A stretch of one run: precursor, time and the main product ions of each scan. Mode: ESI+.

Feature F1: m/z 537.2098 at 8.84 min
127.0444  87,
129.9819  91,
142.9398  77,
147.9974  85,
158.9730  92,
172.1068  81,
197.1087  87,
197.9674  75,
215.0965  74,
255.0658  98,
275.1108  89,
304.6739  81,
375.2058  75,
381.6793  100,
463.7573  77,
478.2222  75,
534.3278  75,
535.4625  75

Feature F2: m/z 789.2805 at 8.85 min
161.0961  16,
189.0906  33,
205.0862  22,
207.1014  37,
217.0869  34,
233.0814  59,
235.0956  32,
251.0892  30,
261.0760  27,
279.0873  100,
297.0964  23,
505.2778  54,
617.4013  69,
677.4205  18,
729.5277  63,
730.5305  24,
786.5862  19,
787.5849  20

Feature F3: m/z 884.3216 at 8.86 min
217.0999  57,
228.0903  35,
265.9689  35,
267.1973  34,
285.1581  36,
300.1690  46,
302.1751  78,
328.1555  59,
374.1620  40,
600.3510  48,
709.3859  48,
712.3761  40,
712.4702  100,
772.4831  34,
775.5211  93,
824.6121  61,
825.6138  71,
882.5973  36

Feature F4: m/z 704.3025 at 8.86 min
158.9647  73,
160.0695  22,
188.1096  39,
209.1033  25,
226.9539  86,
243.1434  25,
249.1479  24,
258.1451  33,
281.1293  23,
286.1434  78,
322.1636  100,
323.1661  24,
345.1610  34,
434.2884  60,
435.2984  31,
462.2817  36,
669.5059  29,
693.3436  25

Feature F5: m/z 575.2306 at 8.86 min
122.0937  57,
129.9824  55,
158.9624  48,
239.0519  56,
323.0289  52,
333.2859  56,
351.1820  46,
354.3219  48,
372.1665  49,
409.1342  48,
415.4303  56,
463.3001  99,
465.3332  52,
531.3183  48,
535.4598  49,
573.3231  50,
573.4064  100,
573.5245  54

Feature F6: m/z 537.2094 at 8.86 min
129.9877  79,
158.9585  79,
171.0696  85,
184.8847  72,
186.0936  77,
193.9812  100,
226.9435  66,
295.0802  75,
331.1818  79,
341.0038  70,
369.2362  83,
384.3839  79,
418.1730  75,
425.1944  87,
434.3706  72,
476.2152  79,
477.2277  75,
534.3173  89

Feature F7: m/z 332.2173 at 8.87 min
123.1141  40,
137.0605  44,
233.0860  44,
240.2645  100,
241.2744  39,
275.2042  21,
280.3489  37,
302.0647  40,
332.2221  32

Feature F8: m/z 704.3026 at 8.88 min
158.9652  57,
190.1262  50,
226.9518  100,
245.1136  29,
258.1446  23,
281.1368  27,
281.6911  25,
286.1444  31,
304.1729  30,
305.1680  24,
322.1602  44,
323.1715  29,
362.9316  30,
368.1575  35,
375.2700  23,
388.2918  24,
593.4324  24,
701.5303  25

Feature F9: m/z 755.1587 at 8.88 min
331.1475  3,
332.1486  2,
387.2101  3,
388.2119  2,
489.1867  3,
523.2178  3,
654.3192  2,
655.3200  6,
694.3568  8,
695.3484  21,
696.3497  14,
697.3469  3,
709.3896  3,
710.3846  31,
711.3829  100,
712.3850  52,
713.3862  15,
714.3890  2

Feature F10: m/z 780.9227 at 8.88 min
122.0971  100,
175.0737  34,
185.1208  36,
189.0935  35,
208.2443  30,
219.0920  30,
224.9399  32,
228.1962  34,
233.0747  36,
235.0885  34,
261.0745  45,
279.0883  42,
372.1804  36,
560.3102  40,
672.4471  33,
673.4504  34,
719.7943  35,
778.5725  37

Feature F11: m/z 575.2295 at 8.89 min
165.0895  43,
216.9233  45,
243.9425  54,
283.2532  47,
330.7086  43,
337.2738  53,
371.1677  50,
372.1653  49,
462.2744  42,
463.1906  77,
463.3049  46,
464.3092  46,
491.2217  47,
511.4252  61,
557.6737  42,
573.3166  100,
573.4011  85,
573.4378  82

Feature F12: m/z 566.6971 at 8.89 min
136.0864  43,
157.8468  48,
158.9658  100,
162.9433  32,
184.8917  43,
201.0950  30,
226.9496  77,
282.2826  40,
283.2693  33,
287.1521  34,
353.2337  48,
389.2624  37,
523.3857  37,
563.3787  45,
563.4460  34,
563.5642  32,
564.3726  83,
564.4481  34

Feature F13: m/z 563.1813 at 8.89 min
107.9676  33,
158.9672  79,
173.0780  34,
226.9478  100,
282.2893  35,
283.1092  34,
303.1354  35,
339.1478  39,
345.0597  38,
357.1566  40,
388.2500  33,
441.2891  43,
464.1720  41,
519.5953  39,
560.2758  56,
560.4140  37,
561.3904  83,
561.5297  41

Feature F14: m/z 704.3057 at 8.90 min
158.9610  100,
190.1212  21,
191.1225  28,
213.0789  21,
226.9494  45,
233.0705  20,
245.1161  42,
274.1384  25,
278.1635  21,
281.1356  28,
286.1410  51,
304.1497  48,
322.1635  44,
323.1656  26,
350.1641  26,
434.2889  24,
435.2812  25,
463.2923  27

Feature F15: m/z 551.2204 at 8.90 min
155.0654  42,
226.9372  39,
265.9518  42,
280.9988  52,
283.2728  41,
285.7327  55,
298.3410  100,
299.3496  45,
301.1069  47,
302.1265  55,
313.1790  50,
320.8109  48,
355.1761  54,
369.2045  43,
369.2701  47,
370.2193  45,
413.0399  48,
459.3073  64

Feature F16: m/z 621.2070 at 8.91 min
129.9868  100,
145.9613  64,
147.0863  77,
158.9608  59,
216.9249  77,
243.9507  67,
265.9589  97,
295.0969  61,
309.3153  74,
341.3496  65,
369.9895  86,
481.0128  81,
565.8886  75,
571.4177  75,
575.5118  71,
619.3099  70,
619.3776  75,
619.4222  84

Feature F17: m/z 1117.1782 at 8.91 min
116.0504  11,
128.1443  7,
165.8235  5,
172.1150  41,
218.0758  5,
226.9505  11,
252.9855  6,
335.1848  5,
342.1105  5,
395.1546  7,
447.9093  5,
451.3064  6,
461.9171  6,
471.1025  100,
472.1076  32,
473.1003  69,
474.1024  12,
475.1006  8

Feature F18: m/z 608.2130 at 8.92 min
163.0799  50,
281.0754  38,
283.2574  51,
299.0210  49,
301.0249  59,
317.0590  69,
331.1414  41,
333.0855  40,
334.0579  57,
335.0684  71,
403.1573  41,
436.6708  37,
563.2895  38,
564.2798  52,
565.2675  100,
566.2761  47,
605.3744  38,
605.4273  47

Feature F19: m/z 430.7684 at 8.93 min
147.0018  83,
151.9681  29,
158.9691  72,
164.0903  74,
197.0839  51,
226.9400  33,
231.7869  45,
297.2752  61,
300.9514  52,
311.2942  100,
312.2842  30,
312.3088  57,
313.3015  61,
316.1650  38,
331.1921  51,
367.2191  45,
383.9892  54,
387.2370  54

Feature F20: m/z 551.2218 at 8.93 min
131.1579  65,
226.9551  70,
236.0973  70,
246.2001  68,
249.9933  65,
292.0890  64,
296.3323  73,
298.3463  62,
300.3509  67,
307.9976  64,
309.9918  79,
348.9731  71,
370.2006  65,
371.2346  67,
379.9594  62,
481.2645  100,
537.3395  64,
538.2857  71

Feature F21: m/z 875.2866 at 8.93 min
158.9601  35,
217.1018  37,
221.0798  72,
226.9509  77,
231.1059  46,
238.1138  30,
241.0838  43,
245.0807  35,
259.0938  70,
265.9611  35,
269.0838  33,
305.0989  88,
306.1058  52,
323.1081  100,
324.1190  40,
379.1739  31,
703.4525  31,
873.6113  36

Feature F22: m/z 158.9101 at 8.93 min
104.0533  26,
145.0741  100,
146.0893  35

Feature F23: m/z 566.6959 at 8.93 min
158.9657  57,
219.1292  17,
221.1342  32,
226.9549  100,
231.0784  20,
269.1295  27,
283.2786  17,
311.2862  21,
335.0608  18,
358.8613  21,
441.2995  26,
447.2589  24,
477.9098  16,
525.2745  23,
544.6815  21,
563.3811  52,
563.8733  27,
564.3796  90

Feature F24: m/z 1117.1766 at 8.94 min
116.0532  32,
118.0482  7,
172.1147  45,
173.1189  11,
174.1111  11,
226.9552  13,
259.1190  6,
265.9592  7,
268.0276  24,
286.0313  9,
332.1272  7,
362.9293  7,
471.1038  100,
472.1040  24,
473.1016  63,
474.1074  16,
475.0891  7,
475.0970  7

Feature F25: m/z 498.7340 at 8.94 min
155.8818  38,
158.9632  100,
188.0996  38,
204.0797  39,
226.8952  29,
226.9510  59,
235.0465  34,
250.2419  20,
253.0899  33,
280.0819  20,
289.1338  22,
313.9818  23,
341.7907  22,
429.3075  20,
460.2930  20,
462.3405  31,
495.2903  31,
496.2697  28

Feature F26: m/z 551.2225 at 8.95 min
125.0251  40,
129.9802  34,
133.0914  36,
158.9611  37,
175.9592  33,
189.1141  30,
259.1161  31,
296.3280  36,
298.3524  100,
299.3418  38,
308.0093  38,
313.1825  33,
319.9993  32,
338.1836  29,
357.1412  29,
518.3561  28,
548.3492  32,
549.3678  30

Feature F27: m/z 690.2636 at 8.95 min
129.9825  44,
216.9249  32,
226.9525  100,
297.0593  32,
301.1317  39,
343.0211  35,
353.1127  46,
465.2476  43,
466.2458  54,
468.2576  35,
509.4365  34,
566.8702  34,
569.7117  32,
577.3709  91,
578.3776  55,
580.3933  34,
686.4423  68,
687.4464  80

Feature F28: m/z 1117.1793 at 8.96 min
102.8693  5,
116.0515  13,
124.0656  5,
158.9672  5,
172.1157  44,
173.1170  7,
226.9509  12,
286.0436  9,
324.1425  5,
359.0997  5,
377.1168  7,
430.9019  5,
471.1050  100,
472.1078  25,
473.1012  67,
474.1085  12,
475.0948  8,
691.4617  5

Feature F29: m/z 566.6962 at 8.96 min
123.1031  16,
129.9870  17,
132.9789  18,
158.9639  37,
174.0530  22,
226.9492  100,
250.0820  22,
255.1559  22,
306.2056  16,
312.3307  13,
313.1810  19,
377.3075  23,
417.2987  15,
421.2272  21,
561.7782  13,
563.3755  51,
564.3777  65,
564.5837  15

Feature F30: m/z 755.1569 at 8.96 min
387.2052  3,
388.2152  2,
489.1787  3,
523.2246  2,
639.2795  2,
654.3210  2,
655.3163  5,
656.3217  3,
694.3531  8,
695.3484  22,
696.3518  11,
697.3531  4,
709.3784  3,
710.3842  41,
711.3802  100,
712.3824  65,
713.3813  13,
714.3865  3

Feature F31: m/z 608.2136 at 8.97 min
140.8399  34,
215.0069  29,
226.9452  28,
253.2170  33,
265.9673  28,
315.0529  41,
317.0537  32,
332.8719  28,
333.0666  55,
334.0698  71,
335.0668  100,
523.2185  29,
549.2395  29,
564.2678  60,
565.2665  81,
576.4107  29,
605.4233  41,
606.4728  44

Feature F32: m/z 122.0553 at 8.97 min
105.9174  18,
106.0662  100,
107.0741  38,
120.0836  17

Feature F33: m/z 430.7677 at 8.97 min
158.9654  100,
160.8663  38,
182.8956  34,
218.0997  41,
226.9436  52,
289.0667  23,
294.2467  33,
306.3623  35,
309.2675  31,
311.2928  92,
311.7927  12,
312.2884  44,
347.1618  33,
387.2926  18,
403.4539  29,
405.2788  29,
428.2863  25,
428.3270  27

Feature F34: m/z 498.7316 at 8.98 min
129.9938  27,
137.0116  19,
140.1393  21,
158.9618  100,
162.9403  32,
168.0223  16,
204.0915  30,
226.9485  53,
291.1209  19,
315.1897  20,
327.1270  23,
337.0133  20,
382.1164  18,
412.2562  14,
416.3234  25,
456.3229  34,
495.3489  17,
495.5792  31

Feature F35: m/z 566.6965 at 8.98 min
158.9635  27,
159.0614  23,
159.9689  25,
173.0827  32,
226.9505  100,
240.9142  23,
252.8628  31,
255.2321  29,
279.1839  29,
369.2057  29,
389.1082  29,
463.2449  27,
481.2537  33,
536.3262  30,
563.0571  32,
563.3784  59,
563.8414  24,
564.3741  51

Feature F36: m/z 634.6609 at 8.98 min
109.1056  18,
132.9926  15,
158.9643  28,
160.9622  16,
171.1375  17,
184.8901  18,
213.0154  16,
226.9506  100,
230.9246  16,
311.2938  17,
313.1929  19,
350.2242  17,
362.1761  17,
497.2288  23,
530.3765  21,
598.8976  17,
604.3260  16,
631.4101  22

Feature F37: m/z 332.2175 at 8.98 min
119.0843  34,
171.1115  35,
185.0630  28,
192.0154  36,
195.8763  26,
240.2660  100,
241.1738  31,
241.2696  61,
260.1554  30,
274.1521  20,
287.1546  26

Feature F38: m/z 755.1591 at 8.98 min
331.1453  3,
335.0602  2,
387.2078  3,
388.2042  2,
489.1781  4,
654.3251  2,
655.3152  4,
656.3176  3,
694.3484  11,
695.3471  20,
696.3513  15,
697.3504  4,
709.3816  4,
710.3843  35,
711.3804  100,
712.3811  49,
713.3842  16,
714.3884  3

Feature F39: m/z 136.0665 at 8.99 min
106.0259  17,
107.0737  100,
120.0823  32,
121.0876  37,
122.0916  39,
123.0832  37,
131.0762  31

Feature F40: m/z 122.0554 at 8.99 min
106.0644  100,
107.0720  74,
108.0774  32

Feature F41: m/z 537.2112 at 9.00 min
128.9607  79,
129.9843  66,
130.0025  54,
130.1591  66,
136.0856  61,
149.1304  64,
158.9641  100,
178.0743  60,
206.0089  54,
252.8775  69,
269.8709  80,
315.1675  63,
369.2198  73,
445.2841  57,
467.3864  56,
517.9376  66,
534.3379  71,
535.3746  66

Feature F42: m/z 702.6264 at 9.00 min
122.0950  26,
158.9631  51,
165.0936  16,
193.0531  15,
226.1248  26,
226.9513  100,
228.9170  16,
263.1551  20,
304.1529  38,
305.1655  20,
322.1594  25,
337.3230  21,
350.1555  23,
362.9246  19,
462.2814  23,
519.3544  24,
669.4526  34,
700.4693  20

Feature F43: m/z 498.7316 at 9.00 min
135.9185  30,
158.9620  87,
175.0332  37,
194.0860  42,
226.9500  100,
227.9514  57,
231.9261  37,
252.8680  40,
253.8628  36,
255.0629  48,
281.1118  43,
294.9973  45,
296.9559  32,
338.9003  35,
356.1252  52,
371.1537  66,
450.3043  35,
496.3320  51

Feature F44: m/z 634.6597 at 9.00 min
123.9898  16,
158.9651  100,
159.9608  14,
162.9373  19,
170.0816  15,
226.9508  86,
227.9605  14,
245.0988  15,
307.1282  15,
311.2950  29,
320.8925  21,
414.3347  15,
487.2832  15,
524.4259  15,
531.2252  17,
598.9072  23,
599.3927  15,
631.4482  19

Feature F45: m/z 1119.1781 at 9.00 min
116.0512  22,
158.9624  7,
172.1143  31,
173.1155  19,
226.9528  18,
285.1203  6,
286.0374  7,
430.9143  6,
471.1003  100,
472.1011  21,
473.1017  61,
473.2208  7,
474.1024  14,
475.0965  15,
476.1097  7,
537.3950  7,
608.4300  7,
1116.7820  6

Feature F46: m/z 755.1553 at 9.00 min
387.2059  3,
388.2043  2,
473.1472  3,
489.1823  4,
523.2224  3,
654.3195  3,
655.3130  6,
656.3164  3,
694.3468  8,
695.3456  29,
696.3478  10,
697.3473  4,
709.3815  3,
710.3821  42,
711.3790  100,
712.3802  67,
713.3840  20,
714.3838  3

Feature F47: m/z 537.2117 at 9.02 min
105.0666  51,
126.9995  49,
128.9493  51,
186.0847  49,
282.3074  50,
285.0562  46,
287.1501  72,
318.7850  47,
369.1905  100,
412.2061  54,
432.4464  47,
435.1201  53,
441.3028  57,
468.2081  47,
472.2347  53,
516.1223  67,
535.2690  53,
535.3313  54

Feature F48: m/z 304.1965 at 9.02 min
146.0980  26,
150.9244  14,
156.8197  18,
212.2364  100,
213.2353  25,
214.2488  28,
243.2849  26,
249.1062  27,
278.1694  17,
289.1637  24,
290.1460  6

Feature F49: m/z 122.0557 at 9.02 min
103.0506  31,
105.9005  11,
105.9804  31,
106.0653  74,
106.1198  7,
107.0735  100,
107.1227  5,
107.8800  23,
108.0206  13,
108.0749  28

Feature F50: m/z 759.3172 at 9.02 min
129.9887  38,
157.7982  37,
158.9654  100,
217.0860  38,
226.9495  75,
242.9236  56,
282.9565  39,
353.0218  41,
371.1457  38,
405.1864  61,
535.3215  77,
536.3342  53,
551.3990  41,
647.4485  68,
648.4420  77,
714.3727  56,
715.4069  47,
757.5286  41

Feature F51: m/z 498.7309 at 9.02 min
158.9638  100,
174.0102  19,
181.1602  22,
212.1092  14,
219.1671  14,
226.9480  45,
230.0866  15,
243.2982  16,
264.1825  17,
313.2304  16,
314.1681  15,
352.0988  13,
428.2722  17,
431.3420  12,
454.2953  17,
455.1569  14,
495.3336  14,
496.3795  13

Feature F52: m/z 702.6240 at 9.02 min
158.9628  57,
175.1093  12,
226.9502  100,
227.9562  12,
258.1624  13,
276.1667  23,
286.1493  13,
298.9171  12,
304.1583  19,
322.1613  32,
351.1620  17,
362.9251  15,
435.2732  15,
462.2912  15,
569.2964  14,
581.7773  12,
592.4153  16,
669.4688  14

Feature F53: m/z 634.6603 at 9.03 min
158.9621  66,
164.0823  13,
169.0448  13,
184.8896  14,
209.0708  15,
226.9503  100,
227.1136  13,
229.0101  11,
237.1623  15,
257.0945  13,
297.0310  12,
418.1552  12,
445.3340  11,
470.3682  14,
538.3585  13,
631.4813  13,
632.4531  19,
632.5733  13

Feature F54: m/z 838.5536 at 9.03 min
122.0933  14,
124.0495  10,
149.0525  8,
158.9621  29,
185.1195  9,
216.2130  13,
226.9502  100,
227.9542  14,
233.0851  9,
294.9339  13,
321.2452  9,
344.1337  10,
362.9234  19,
389.2833  9,
416.2445  9,
430.9062  14,
507.4169  9,
655.5541  9

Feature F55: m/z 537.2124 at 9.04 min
129.9896  47,
158.9634  66,
174.0160  51,
184.8872  55,
197.9805  100,
265.9525  46,
304.7581  49,
329.2647  55,
370.2024  66,
371.2169  47,
379.2540  65,
400.3452  47,
426.2741  53,
451.0911  51,
456.9008  53,
488.8670  46,
492.6985  58,
499.7433  51

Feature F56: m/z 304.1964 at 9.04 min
156.8600  7,
160.1324  32,
190.0428  28,
198.0856  34,
198.2173  32,
200.2005  30,
210.1087  39,
212.2332  100,
213.2389  18,
234.2777  14,
260.1070  25,
275.1578  23,
290.1740  24

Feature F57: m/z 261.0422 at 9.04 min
119.0864  49,
137.0720  46,
147.1009  46,
191.8028  46,
242.9819  42,
247.1256  100,
248.1215  50

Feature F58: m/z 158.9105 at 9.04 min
131.0578  65,
134.1011  35,
143.0759  40,
144.0775  25,
144.0966  29,
145.0746  100,
146.0840  35,
156.0783  34

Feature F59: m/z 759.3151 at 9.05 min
95.0870  43,
156.9548  49,
158.9626  72,
216.9253  58,
224.9300  35,
226.9538  62,
265.9596  38,
405.1902  72,
423.2087  42,
508.0755  35,
535.3226  55,
537.3447  35,
647.4460  100,
648.4500  95,
691.5079  37,
713.3896  37,
714.3945  64,
715.3889  54

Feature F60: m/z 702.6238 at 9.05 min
133.0407  20,
158.9633  78,
167.9705  17,
176.1068  19,
217.1277  17,
226.9508  100,
230.8548  16,
245.1142  23,
286.1477  23,
298.2096  17,
304.1519  24,
322.1640  45,
350.1581  49,
352.1633  18,
362.9249  20,
462.2642  23,
642.5908  18,
700.4864  17

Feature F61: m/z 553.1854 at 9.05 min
133.0866  39,
158.9659  36,
222.9346  28,
264.9343  32,
298.3343  29,
299.1589  27,
299.3586  38,
311.2974  31,
312.2880  30,
313.2032  27,
341.2646  27,
352.8471  28,
434.8930  29,
550.6246  62,
551.3039  30,
551.3618  44,
551.3990  58,
551.6235  100

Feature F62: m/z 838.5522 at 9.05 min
132.8685  14,
158.9629  19,
175.1283  12,
176.9715  15,
187.0803  11,
192.0124  13,
226.9512  100,
230.9183  11,
294.9379  11,
297.0902  11,
306.1181  12,
320.8752  12,
362.9275  14,
371.1813  11,
417.3469  15,
430.9095  25,
520.0833  11,
561.9048  13

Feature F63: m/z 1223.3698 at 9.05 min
107.0283  3,
240.9601  9,
242.9588  4,
299.7686  3,
401.9437  3,
409.1446  25,
411.1389  9,
577.3341  100,
578.3340  41,
579.3311  43,
580.3346  16,
581.3369  3,
583.4460  3,
693.3513  3,
709.3799  26,
710.3852  19,
711.3764  15,
712.3826  4

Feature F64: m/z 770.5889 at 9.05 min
100.9404  9,
108.0851  8,
116.0672  10,
158.9627  31,
167.0072  8,
226.9513  100,
271.1382  8,
271.1907  8,
289.1645  8,
415.2272  9,
417.0098  9,
473.0638  9,
495.8712  8,
513.3740  8,
545.2302  8,
665.8849  10,
686.7378  9,
711.3973  10

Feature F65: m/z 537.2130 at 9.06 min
129.9878  64,
130.9805  34,
203.1459  35,
226.9467  50,
231.9723  34,
265.9724  35,
284.3287  38,
321.0077  40,
369.2041  100,
373.3476  37,
389.4421  40,
401.2703  39,
428.6902  39,
440.0138  40,
480.4203  45,
496.3152  34,
534.3416  37,
535.3266  41

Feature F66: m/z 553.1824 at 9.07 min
110.8757  30,
129.9848  27,
144.9295  27,
158.9641  27,
242.9233  25,
261.7856  31,
298.3454  44,
370.2124  20,
442.9326  23,
497.2600  31,
521.3193  24,
549.6782  27,
550.3691  34,
550.6295  100,
550.8658  24,
551.3627  48,
551.4103  67,
551.6353  36

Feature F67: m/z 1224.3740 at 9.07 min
186.9445  2,
240.9603  7,
241.9649  2,
242.9551  3,
409.1491  12,
410.1493  3,
411.1454  8,
412.1623  2,
577.3338  100,
578.3381  36,
579.3343  49,
580.3342  19,
581.3281  4,
709.3789  25,
710.3817  10,
711.3754  13,
712.3787  5,
713.3810  2

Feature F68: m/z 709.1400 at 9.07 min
149.0264  30,
170.1263  35,
191.1669  33,
197.9739  30,
198.0887  32,
226.9522  100,
251.0902  29,
279.0809  29,
287.1503  34,
294.9436  32,
322.1484  32,
371.9837  32,
400.1985  30,
421.2191  33,
434.2921  30,
537.4143  36,
642.4253  32,
693.3622  48

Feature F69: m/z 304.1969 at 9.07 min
156.0711  23,
172.1180  26,
175.1233  5,
212.2358  100,
276.1164  16,
287.1548  17

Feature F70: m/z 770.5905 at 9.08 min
158.9627  22,
174.9390  7,
195.0833  8,
226.9511  100,
227.9522  8,
257.1259  9,
306.3694  9,
322.7573  8,
337.9421  10,
362.9234  9,
364.9333  10,
394.8850  8,
430.9186  11,
499.9265  7,
537.3777  8,
540.5521  8,
707.4844  9,
750.4739  10

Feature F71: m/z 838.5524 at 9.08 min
149.0216  10,
158.9653  35,
174.1213  12,
226.9523  100,
227.9496  12,
286.7535  11,
294.9431  11,
295.9357  9,
360.9048  9,
362.9249  70,
364.8934  10,
430.9146  17,
431.9229  12,
507.1302  10,
519.8707  10,
530.6308  9,
566.8797  11,
712.3683  9

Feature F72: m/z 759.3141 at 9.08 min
107.9676  27,
158.9651  58,
175.9539  24,
200.9562  30,
216.9218  28,
218.9147  26,
226.9505  100,
246.0071  26,
311.0692  24,
321.1396  24,
423.1907  25,
470.0725  31,
535.3094  31,
537.3860  43,
647.5101  27,
657.9083  31,
690.4364  28,
714.3954  32

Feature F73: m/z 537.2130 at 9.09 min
143.0163  58,
201.0376  50,
237.8162  54,
255.8649  51,
273.7827  51,
337.7842  59,
369.2054  100,
370.2000  51,
396.1747  59,
419.3251  56,
422.7924  54,
424.3530  63,
455.1537  50,
462.7217  60,
468.2825  50,
497.6053  58,
520.6052  76,
524.0393  68

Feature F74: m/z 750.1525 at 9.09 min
331.1437  2,
387.2039  2,
653.3190  4,
693.3465  16,
694.3511  7,
695.3474  9,
696.3505  3,
709.3792  100,
710.3814  53,
711.3784  47,
712.3797  16,
713.3799  4

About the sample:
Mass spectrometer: maXis
Preparation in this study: Compounds diluted from 10 mM DMSO stock into methanol to 10 µM; Kinetex C18 column, 7 min water-acetonitrile gradient with 0.1% formic acid, Bruker maXis qTOF, positive ESI, data-dependent MS/MS.
Run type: standard
Material: BELLADONNINE
Extract: methanol
Method: Bruker maXis qTOF, C18, positive ESI, data-dependent MS/MS
Title: Pretwick Phytochemical Library (NIH)
Repository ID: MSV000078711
